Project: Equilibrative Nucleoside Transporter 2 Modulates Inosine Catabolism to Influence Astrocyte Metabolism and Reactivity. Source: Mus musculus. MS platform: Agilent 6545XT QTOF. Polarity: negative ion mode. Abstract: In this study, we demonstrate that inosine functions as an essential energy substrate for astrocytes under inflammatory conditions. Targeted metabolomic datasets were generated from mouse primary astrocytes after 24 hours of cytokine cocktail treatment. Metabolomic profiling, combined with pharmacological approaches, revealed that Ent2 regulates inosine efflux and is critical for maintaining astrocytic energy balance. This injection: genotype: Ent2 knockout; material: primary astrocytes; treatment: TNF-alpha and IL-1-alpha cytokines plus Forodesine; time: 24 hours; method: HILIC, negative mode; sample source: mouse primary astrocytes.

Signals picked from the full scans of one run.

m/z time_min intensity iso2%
98.9 0.13 2.1e4 -
100.9 0.14 5.5e3 -
83.0 0.14 9.6e2 -
85.0 0.14 4.8e2 -
73.0 0.60 5.0e2 -
695.3 0.81 4.7e2 -
220.9 0.82 6.6e3 -
222.9 0.82 3.2e3 -
165.0 0.82 1.2e3 -
417.3 0.82 1.2e3 -
91.0 0.82 8.6e2 -
250.1 0.82 4.9e2 -
389.3 0.83 1.8e4 -
59.0 0.83 1.1e4 -
374.2 0.83 2.0e3 -
434.3 0.83 1.1e3 -
293.2 0.83 6.5e2 -
265.1 0.83 1.1e3 -
473.2 0.84 4.7e2 -
219.9 0.88 5.2e2 -
215.9 0.88 6.1e3 -
217.9 0.88 3.5e3 -
198.9 0.88 2.8e3 -
451.9 0.88 1.9e3 -
200.9 0.88 1.6e3 -
449.9 0.88 1.3e3 -
102.0 0.88 6.1e2 -
453.9 0.88 6.0e2 -
568.9 0.89 4.4e2 -
283.3 0.90 1.3e3 -
255.2 0.91 6.4e3 -
320.8 0.91 1.4e3 -
322.8 0.91 1.3e3 -
279.2 0.91 8.8e2 -
324.8 0.91 6.7e2 -
199.2 0.92 1.7e3 -
336.8 0.92 7.3e2 -
338.8 0.93 5.6e2 -
217.0 0.96 7.3e2 -
157.0 0.96 4.8e2 -
173.0 0.96 4.6e2 -
201.0 0.98 6.0e2 -
69.0 1.03 7.8e3 -
102.0 1.05 4.4e2 -
198.9 1.22 1.1e3 -
220.9 1.23 2.0e4 -
222.9 1.23 1.1e4 -
224.9 1.23 1.3e3 -
200.9 1.23 6.9e2 -
83.0 1.24 2.1e5 -
236.9 1.24 3.5e3 -
69.0 1.24 3.3e3 -
238.9 1.24 2.2e3 -
98.9 1.25 3.2e6 -
100.9 1.25 9.5e5 -
85.0 1.25 5.2e4 -
114.0 1.25 4.8e3 -
77.0 1.25 3.0e3 -
240.9 1.25 5.0e2 -
482.7 1.25 4.2e2 -
67.0 1.26 9.3e3 -
255.2 1.26 2.9e3 -
249.0 1.26 2.1e3 -
283.3 1.26 7.2e2 -
113.0 1.26 6.7e2 -
95.0 1.26 5.9e2 -
62.0 1.27 6.6e3 -
59.0 1.27 1.3e3 -
141.0 1.27 1.2e3 -
183.9 1.27 8.6e2 -
239.0 1.27 6.7e2 -
201.0 1.27 6.3e2 -
229.0 1.27 6.8e3 -
199.2 1.27 4.0e3 -
344.0 1.27 3.7e3 -
146.0 1.27 5.3e2 -
171.1 1.28 8.0e2 -
75.0 1.29 4.5e4 -
500.3 1.29 1.9e3 -
77.0 1.29 1.5e3 -
134.0 1.29 1.1e3 -
316.9 1.31 2.9e3 -
318.9 1.31 2.1e3 -
320.9 1.31 3.8e2 -
87.0 1.41 6.0e2 -
78.9 1.46 1.2e3 -
229.0 1.47 9.1e2 -
77.0 1.47 4.5e2 -
80.9 1.49 1.3e3 -
261.0 1.50 5.1e2 -
130.0 1.51 1.2e3 -
80.0 1.51 9.8e2 -
344.0 1.52 1.4e3 -
148.0 1.52 5.1e2 -
239.0 1.52 2.1e4 -
124.0 1.52 3.5e3 -
208.0 1.52 6.2e2 -
241.0 1.55 1.3e3 -
201.0 1.55 4.1e2 -
119.0 1.57 7.4e2 -
141.0 1.67 1.2e3 -
134.0 1.68 1.5e3 -
87.0 1.79 3.9e2 -
135.0 1.82 1.4e3 -
121.0 1.83 1.2e3 -
129.0 1.83 4.7e2 -
72.0 1.86 4.1e2 -
198.0 1.87 5.7e3 -
92.9 1.87 2.2e3 -
135.0 1.87 1.2e3 -
94.9 1.87 1.2e3 -
146.0 1.87 7.4e2 -
237.0 1.87 6.5e2 -
136.9 1.87 4.4e2 -
88.0 1.87 3.8e2 -
258.9 1.88 3.3e3 -
200.0 1.88 2.5e3 -
166.0 1.88 1.1e3 -
257.9 1.88 8.3e2 -
232.9 1.88 3.9e2 -
234.0 1.89 5.6e2 -
181.0 1.89 5.2e2 -
199.0 1.90 1.6e3 -
97.0 1.91 1.6e3 -
199.0 2.07 8.2e2 -
258.9 2.11 3.2e3 11
146.0 2.11 1.7e3 -
257.9 2.11 8.8e2 -
100.0 2.11 8.4e2 -
203.0 2.11 5.4e2 -
92.9 2.12 2.0e3 -
134.9 2.12 8.9e2 -
232.9 2.12 5.4e2 -
130.9 2.12 4.2e2 -
83.0 2.12 1.4e4 -
94.9 2.12 1.1e3 -
649.4 2.12 6.3e2 -
98.9 2.13 2.3e5 -
100.9 2.13 5.5e4 -
85.0 2.13 4.2e3 -
157.0 2.15 1.3e3 -
118.0 2.15 8.4e2 -
673.4 2.15 4.5e2 -
175.1 2.16 7.4e2 -
219.0 2.16 6.8e2 -
267.1 2.18 2.5e3 -
100.0 2.19 4.9e2 -
164.1 2.20 6.3e2 -
187.0 2.24 4.6e2 -
89.0 2.25 1.1e3 -
115.0 2.25 3.8e2 -
135.0 2.26 4.0e2 -
355.1 2.31 8.5e2 -
216.1 2.35 2.5e3 -
159.1 2.35 1.7e3 -
260.1 2.36 5.0e3 -
130.1 2.37 1.7e3 -
218.1 2.38 2.1e3 -
329.1 2.38 4.1e2 -
141.0 2.39 5.1e2 -
65.0 2.41 5.4e2 -
72.0 2.44 9.1e2 -
72.0 2.46 1.2e3 -
117.0 2.47 8.1e2 -
134.1 2.47 5.7e2 -
153.0 2.47 3.8e2 -
214.0 2.48 5.1e4 23
197.0 2.49 1.5e3 -
199.0 2.49 5.4e2 -
236.0 2.49 4.7e2 -
67.0 2.51 7.9e2 -
151.0 2.52 2.1e3 -
328.0 2.53 4.3e3 -
219.0 2.54 1.0e3 -
334.1 2.54 8.5e2 -
148.0 2.55 9.7e2 -
212.0 2.56 1.3e3 -
237.1 2.56 4.5e3 -
128.0 2.57 8.5e3 -
146.0 2.57 8.3e2 -
84.0 2.57 4.7e2 -
74.0 2.58 4.2e2 -
77.0 2.62 1.2e3 -
199.0 2.62 6.8e2 -
173.0 2.62 4.0e2 -
141.0 2.64 3.8e2 -
165.0 2.66 9.9e2 -
146.0 2.69 1.4e3 -
121.0 2.72 2.9e3 -
190.0 2.72 5.7e2 -
249.0 2.73 1.5e3 -
271.0 2.76 2.0e3 -
352.1 2.86 3.1e3 -
206.0 2.86 6.4e2 -
180.1 2.91 5.1e2 -
173.0 2.93 4.3e2 -
116.1 2.96 7.2e2 -
271.0 2.97 1.9e3 -
249.0 2.97 1.6e3 -
85.0 2.97 3.9e2 -
237.1 3.00 1.1e3 -
128.0 3.01 4.0e3 -
82.0 3.04 1.7e3 -
124.0 3.05 1.3e5 2
80.0 3.05 4.9e4 -
249.0 3.05 3.5e3 -
499.0 3.05 4.2e2 -
146.0 3.07 4.9e2 -
201.0 3.11 9.7e2 -
199.0 3.12 5.8e2 -
77.0 3.14 2.1e3 -
217.0 3.14 1.1e3 -
114.1 3.14 9.8e2 -
181.1 3.15 9.3e2 -
67.0 3.17 5.9e2 -
187.1 3.17 5.3e2 -
173.0 3.19 9.0e2 -
154.9 3.19 7.2e2 -
135.0 3.20 5.3e2 -
95.0 3.23 7.8e2 -
119.0 3.25 3.5e3 -
294.9 3.25 1.8e3 -
350.9 3.25 6.4e2 -
392.9 3.26 3.1e3 -
141.0 3.26 2.5e3 -
115.0 3.26 1.3e3 -
159.0 3.26 7.9e2 -
644.8 3.26 6.0e2 -
546.8 3.26 5.6e2 -
490.9 3.26 1.8e3 -
492.9 3.26 6.4e2 -
394.9 3.26 6.0e2 -
742.8 3.27 5.2e2 -
938.7 3.27 3.9e2 -
310.9 3.28 2.8e3 -
690.8 3.28 5.1e2 -
840.7 3.28 4.7e2 -
854.7 3.28 3.9e2 -
408.9 3.29 4.8e3 24
506.9 3.29 3.8e3 -
588.8 3.29 3.7e3 -
590.8 3.29 1.4e3 -
508.9 3.29 1.2e3 -
686.8 3.30 5.6e3 -
786.8 3.30 2.5e3 -
606.9 3.30 9.6e2 -
688.8 3.31 2.8e3 -
604.9 3.31 2.6e3 -
788.8 3.31 5.6e2 -
784.8 3.31 4.6e3 -
61.0 3.31 7.0e2 -
312.9 3.31 5.6e2 -
940.8 3.32 2.7e3 -
903.7 3.32 4.0e2 -
159.0 3.33 1.7e4 -
882.8 3.33 3.1e3 -
980.7 3.34 3.5e3 -
1082.7 3.34 5.0e2 -
884.8 3.35 2.2e3 -
1079.7 3.35 5.6e2 -
982.7 3.36 2.9e3 26
143.0 3.36 4.6e2 -
1080.7 3.37 1.5e3 -
160.0 3.38 7.5e2 -
1177.7 3.38 4.0e2 -
1078.7 3.39 1.5e3 -
1178.7 3.39 8.1e2 -
886.8 3.39 5.5e2 -
59.0 3.41 1.8e5 -
646.9 3.41 5.1e4 -
745.9 3.41 3.2e3 -
1276.7 3.41 5.2e2 -
842.8 3.42 1.7e4 -
648.9 3.43 1.7e4 -
257.0 3.43 2.8e3 -
650.9 3.43 2.0e3 -
744.9 3.44 3.4e4 -
1176.7 3.44 7.2e2 -
1274.7 3.44 4.7e2 -
746.8 3.46 1.4e4 -
846.8 3.46 1.4e3 -
454.9 3.46 1.4e3 -
990.8 3.46 4.3e2 -
453.9 3.47 1.4e3 -
1207.7 3.47 3.9e2 -
1040.8 3.48 2.3e3 -
158.0 3.50 1.0e4 -
748.8 3.51 1.9e3 -
1234.7 3.51 6.6e2 -
1186.7 3.51 4.1e2 -
255.0 3.52 2.6e4 -
550.9 3.52 1.2e4 -
844.8 3.52 9.1e3 -
1136.8 3.53 1.1e3 -
1088.8 3.53 4.3e2 -
1139.8 3.53 4.2e2 -
842.8 3.54 1.9e4 -
159.0 3.54 1.8e4 -
942.8 3.54 4.6e3 -
1237.7 3.54 4.5e2 -
1038.8 3.55 3.1e3 -
552.9 3.55 1.2e3 -
1187.7 3.55 4.3e2 -
450.9 3.55 1.0e5 -
1138.8 3.55 1.2e3 -
1332.7 3.55 4.4e2 -
352.9 3.56 1.1e5 14
940.8 3.56 7.7e3 -
747.9 3.56 1.4e3 -
1334.7 3.56 5.3e2 -
1285.7 3.56 4.4e2 -
256.0 3.57 1.3e3 -
943.8 3.57 8.3e2 -
548.9 3.58 4.8e4 -
452.9 3.58 2.0e4 -
1236.7 3.58 1.0e3 -
1137.8 3.58 6.9e2 -
1041.8 3.58 5.6e2 -
157.0 3.59 4.1e5 -
451.9 3.59 5.3e3 -
944.8 3.59 9.3e2 -
1238.7 3.59 3.9e2 -
356.9 3.60 8.3e2 -
60.0 3.65 2.2e3 -
108.0 3.65 4.4e2 -
88.0 3.67 1.3e3 -
64.0 3.67 4.0e2 -
228.0 3.67 3.9e2 -
866.8 3.68 6.4e2 -
130.1 3.68 4.4e2 -
826.9 3.69 5.0e3 -
924.8 3.69 2.2e3 -
1024.8 3.69 9.6e2 -
964.8 3.69 6.4e2 -
966.8 3.69 5.5e2 -
1120.8 3.69 4.4e2 -
1122.8 3.69 3.9e2 -
532.9 3.70 1.6e4 18
630.9 3.70 1.3e4 -
728.9 3.70 8.3e3 -
730.9 3.70 3.0e3 -
828.9 3.70 2.4e3 -
1022.8 3.70 1.2e3 -
768.8 3.70 6.5e2 -
572.9 3.70 5.5e2 -
434.9 3.70 3.7e4 13
337.0 3.70 3.5e4 8
239.0 3.70 1.9e4 6
614.9 3.70 9.8e3 20
712.9 3.70 7.2e3 -
810.9 3.70 4.8e3 -
714.9 3.70 2.2e3 -
908.9 3.70 1.9e3 -
1006.8 3.70 8.5e2 -
392.9 3.70 4.6e2 -
321.0 3.71 4.5e4 4
419.0 3.71 3.9e4 8
516.9 3.71 1.4e4 15
599.0 3.71 1.3e4 -
696.9 3.71 1.0e4 -
778.9 3.71 6.8e3 -
794.9 3.71 6.0e3 -
403.0 3.72 6.7e4 4
665.0 3.72 2.4e4 8
583.0 3.72 2.1e4 9
501.0 3.72 1.8e4 9
681.0 3.72 1.1e4 -
763.0 3.72 9.9e3 -
141.0 3.73 8.8e5 -
567.0 3.73 4.1e4 4
485.0 3.73 3.7e4 4
747.0 3.73 1.7e4 9
829.0 3.73 7.5e3 13
911.0 3.73 3.2e3 15
926.9 3.73 2.0e3 -
263.0 3.73 1.3e3 -
1008.9 3.73 1.1e3 -
950.9 3.73 6.6e2 -
1017.0 3.73 6.4e2 -
97.0 3.73 6.0e2 -
1091.0 3.73 5.0e2 -
1173.0 3.73 4.3e2 -
223.0 3.74 9.4e4 1
649.0 3.74 4.7e4 4
993.0 3.74 1.7e3 -
934.9 3.74 9.2e2 -
1075.0 3.74 8.1e2 -
1026.0 3.74 4.2e2 -
305.0 3.75 2.0e5 1
731.0 3.75 3.6e4 5
813.0 3.75 1.4e4 6
985.0 3.75 9.5e2 -
1157.0 3.75 5.9e2 -
1165.0 3.75 3.9e2 -
387.0 3.75 2.7e5 1
469.0 3.75 1.4e5 1
551.0 3.75 8.8e4 1
633.0 3.75 7.8e4 2
715.0 3.75 5.0e4 2
797.0 3.75 1.5e4 3
